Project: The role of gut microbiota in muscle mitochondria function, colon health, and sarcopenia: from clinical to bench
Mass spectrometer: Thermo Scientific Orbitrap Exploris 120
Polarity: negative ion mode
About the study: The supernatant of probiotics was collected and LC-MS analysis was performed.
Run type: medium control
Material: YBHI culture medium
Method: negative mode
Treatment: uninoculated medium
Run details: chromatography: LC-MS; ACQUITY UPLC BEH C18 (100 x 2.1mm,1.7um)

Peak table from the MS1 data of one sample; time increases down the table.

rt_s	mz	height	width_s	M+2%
65	454.1	1.2e6	4	-
65	329.2	1.1e6	5	-
65	376.2	8.5e5	7	-
65	296.1	5.0e5	9	-
65	295.1	2.6e5	11	-
65	182.1	1.8e5	7	-
65	310.1	1.8e5	9	-
65	293.2	1.8e5	10	-
66	218.1	2.3e6	15	-
66	114.1	1.5e6	11	-
66	202.1	1.4e6	13	-
66	157.1	1.1e6	9	-
66	207.1	8.7e5	5	-
66	373.1	8.0e5	7	-
66	149.0	7.5e5	11	-
66	183.0	7.2e5	13	-
66	152.0	5.1e5	13	-
66	296.0	4.7e5	7	-
66	272.1	4.2e5	10	-
66	135.9	4.1e5	11	-
66	83.0	3.8e5	14	-
66	98.0	3.0e5	15	-
66	142.1	3.0e5	14	-
66	121.0	2.8e5	22	-
66	108.0	1.9e5	13	-
66	473.0	1.8e5	9	-
66	345.2	1.8e5	3	-
67	363.0	2.4e6	10	11
67	301.1	2.1e6	15	-
67	220.1	2.0e6	13	-
67	145.1	1.9e6	11	-
67	298.1	5.5e5	5	-
67	370.2	3.2e5	7	-
67	408.2	2.6e5	11	-
67	556.0	2.2e5	7	-
67	309.2	1.9e5	10	-
67	396.2	1.5e5	5	-
67	381.1	1.8e6	6	-
67	226.1	2.7e5	14	-
67	366.1	2.1e5	9	-
